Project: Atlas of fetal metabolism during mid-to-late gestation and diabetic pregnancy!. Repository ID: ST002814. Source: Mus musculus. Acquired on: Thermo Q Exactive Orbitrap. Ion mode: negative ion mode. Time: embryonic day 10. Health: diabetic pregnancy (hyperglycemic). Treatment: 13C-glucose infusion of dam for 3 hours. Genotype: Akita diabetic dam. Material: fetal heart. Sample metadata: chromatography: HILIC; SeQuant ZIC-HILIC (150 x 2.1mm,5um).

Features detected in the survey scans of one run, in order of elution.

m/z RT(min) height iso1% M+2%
381.2318 1.49 4.0e5 - -
283.2646 1.54 3.3e8 19 2
281.2491 1.54 3.1e7 20 6
311.1691 1.54 1.5e7 19 4
269.2491 1.54 7.1e6 20 -
255.1253 1.54 6.5e6 17 -
255.2220 1.54 5.0e6 - -
297.1533 1.54 4.3e6 15 -
279.2335 1.54 2.9e6 30 14
255.2889 1.54 2.7e6 15 -
255.3367 1.54 2.4e6 - -
265.1483 1.54 2.4e6 - -
255.1744 1.54 1.7e6 - -
384.3124 1.54 1.6e6 20 -
401.3273 1.54 1.5e6 24 -
371.2805 1.54 1.5e6 - -
227.1119 1.54 1.5e6 - -
293.1796 1.54 1.4e6 - -
431.3380 1.54 1.4e6 27 -
255.2112 1.54 1.3e6 - -
484.9964 1.54 1.3e6 - -
613.5416 1.54 1.2e6 48 -
818.5562 1.54 1.2e6 46 -
282.2806 1.54 1.2e6 - -
510.2855 1.54 1.1e6 31 -
485.3976 1.54 1.1e6 - -
227.1899 1.54 1.0e6 - -
275.1691 1.54 9.9e5 - -
470.2574 1.54 9.2e5 43 -
485.1621 1.54 8.9e5 - -
539.5046 1.54 8.7e5 - -
303.2335 1.54 8.6e5 - -
373.2599 1.54 8.5e5 - -
297.2804 1.54 8.1e5 - -
309.1746 1.54 8.0e5 - -
401.2912 1.54 7.7e5 - -
327.2333 1.54 7.7e5 - -
70.8162 1.54 7.5e5 - -
321.2109 1.54 6.7e5 - -
251.2016 1.54 5.2e5 - -
473.2822 1.54 4.9e5 - -
323.2963 1.54 4.5e5 - -
295.2647 1.54 3.9e5 - -
395.2447 1.54 3.5e5 - -
255.2331 1.58 9.4e8 17 1
227.2017 1.58 2.2e8 14 1
447.1347 1.58 2.0e7 20 -
297.2438 1.58 1.3e7 20 5
269.2126 1.58 1.0e7 17 -
241.2174 1.58 8.5e6 16 -
449.1509 1.58 6.3e6 20 -
253.2177 1.58 6.0e6 17 102
329.2699 1.58 4.1e6 26 -
299.2595 1.58 3.9e6 22 -
357.3014 1.58 3.3e6 27 -
298.2390 1.58 3.3e6 20 -
326.2705 1.58 1.7e6 22 -
239.0599 1.58 1.6e6 - -
373.2961 1.58 1.6e6 23 -
267.2331 1.58 1.6e6 - -
324.2544 1.58 1.6e6 21 -
295.2277 1.58 1.5e6 - -
239.2016 1.58 1.5e6 - -
585.5105 1.58 1.4e6 41 -
511.4737 1.58 1.4e6 - -
283.2773 1.58 1.3e6 - -
308.2959 1.58 1.2e6 - -
372.2752 1.58 1.0e6 - -
168.9886 1.58 9.3e5 - -
280.1436 1.58 9.0e5 - -
536.5053 1.58 8.7e5 - -
283.2855 1.58 8.2e5 - -
528.2723 1.58 7.4e5 - -
283.2021 1.58 7.3e5 - -
301.2391 1.58 6.3e5 - -
403.3070 1.58 6.2e5 - -
483.4420 1.58 5.9e5 - -
249.1503 1.58 5.7e5 - -
283.3325 1.58 5.1e5 - -
85.0283 1.58 5.1e5 - -
70.0663 1.58 4.8e5 - -
336.3276 1.58 4.5e5 - -
309.2799 1.58 4.4e5 - -
339.1642 1.58 4.2e5 - -
421.2732 1.58 4.0e5 - -
278.2004 1.58 3.9e5 - -
278.3026 1.58 3.8e5 - -
583.3612 1.58 3.8e5 - -
91.2439 1.58 3.7e5 - -
353.3069 1.58 3.5e5 - -
280.2649 1.63 2.2e8 19 2
278.2493 1.63 6.8e7 20 2
199.1700 1.63 1.8e7 12 -
254.2493 1.63 1.4e7 7 -
265.1085 1.63 9.9e6 15 -
385.1661 1.63 9.4e6 27 -
385.1790 1.63 6.9e6 21 5
255.2787 1.63 6.5e6 18 -
255.2513 1.63 4.5e6 - -
292.2285 1.63 4.4e6 16 -
255.3425 1.63 4.3e6 16 -
271.2283 1.63 4.0e6 16 -
205.1594 1.63 3.7e6 16 -
213.1857 1.63 3.6e6 13 -
255.1845 1.63 3.4e6 29 -
296.2596 1.63 3.1e6 24 -
355.1684 1.63 2.9e6 27 -
269.1402 1.63 2.6e6 14 -
248.0803 1.63 2.5e6 24 -
342.2653 1.63 2.3e6 21 -
197.1542 1.63 1.9e6 - -
356.2812 1.63 1.9e6 - -
283.2098 1.63 1.8e6 17 -
227.2402 1.63 1.7e6 - -
145.0497 1.63 1.7e6 - -
412.1769 1.63 1.7e6 29 -
311.2229 1.63 1.6e6 - -
283.1920 1.63 1.5e6 - -
255.1986 1.63 1.5e6 - -
294.2436 1.63 1.4e6 - -
429.1561 1.63 1.1e6 23 -
241.1811 1.63 1.1e6 - -
412.1900 1.63 1.1e6 - -
400.3066 1.63 1.0e6 34 -
340.2497 1.63 1.0e6 - -
227.2937 1.63 9.9e5 - -
313.2384 1.63 9.3e5 - -
276.2342 1.63 9.0e5 - -
225.1858 1.63 8.9e5 - -
115.0390 1.63 7.1e5 - -
428.1715 1.63 6.7e5 - -
267.1966 1.63 6.1e5 - -
270.2080 1.63 5.5e5 - -
414.2134 1.63 4.5e5 - -
284.3191 1.63 4.2e5 - -
233.1548 1.63 4.0e5 - -
315.2182 1.63 3.9e5 - -
339.2903 1.63 3.6e5 - -
235.1336 1.63 3.6e5 - -
251.1290 1.63 3.6e5 - -
171.1384 1.68 2.9e7 10 -
314.2705 1.68 4.4e6 18 -
401.1609 1.68 4.4e6 25 -
312.2549 1.68 4.2e6 24 -
185.1542 1.68 3.9e6 - -
255.1210 1.68 2.6e6 - -
211.1337 1.68 2.3e6 - -
255.1284 1.68 2.0e6 - -
226.2176 1.68 2.0e6 18 -
283.3929 1.68 1.4e6 - -
286.2750 1.68 1.2e6 - -
280.3122 1.68 1.2e6 - -
280.3912 1.68 1.1e6 - -
308.2235 1.68 1.1e6 - -
183.1385 1.68 8.6e5 - -
283.1345 1.68 8.4e5 - -
255.2681 1.68 7.8e5 - -
227.1080 1.68 7.4e5 - -
241.0721 1.68 6.6e5 - -
239.1293 1.68 6.4e5 - -
119.0493 1.68 5.2e5 - -
243.1970 1.68 4.6e5 - -
280.2948 1.68 4.6e5 - -
315.2545 1.68 4.6e5 - -
211.1701 1.68 4.4e5 - -
279.0879 1.68 3.9e5 - -
157.1226 1.72 2.6e7 9 -
417.1559 1.72 2.4e7 23 5
310.2394 1.72 2.8e6 26 -
165.0401 1.72 2.7e6 - -
253.1451 1.72 2.4e6 - -
169.1227 1.72 1.5e6 - -
255.2863 1.72 1.2e6 - -
213.1493 1.72 1.2e6 - -
500.2785 1.72 1.0e6 29 -
326.2337 1.72 9.4e5 - -
198.1858 1.72 8.4e5 - -
149.0235 1.72 6.3e5 - -
329.2336 1.72 4.9e5 - -
287.2230 1.72 4.6e5 - -
460.1617 1.72 4.5e5 - -
229.1808 1.72 4.3e5 - -
452.2788 1.72 3.8e5 - -
197.1178 1.72 3.5e5 - -
155.1069 1.77 4.3e6 13 -
328.2496 1.77 2.5e6 20 -
143.0878 1.77 1.3e6 - -
143.0619 1.77 1.2e6 - -
199.1337 1.77 1.1e6 - -
155.0705 1.77 8.6e5 - -
283.3213 1.77 7.6e5 - -
227.1286 1.77 7.3e5 - -
580.3260 1.77 7.1e5 - -
241.1450 1.77 5.3e5 - -
143.0829 1.77 5.0e5 - -
215.1651 1.77 4.9e5 - -
282.6109 1.77 4.3e5 - -
143.1068 1.81 1.3e8 8 -
141.0912 1.81 4.4e6 - -
556.3256 1.81 1.6e6 24 -
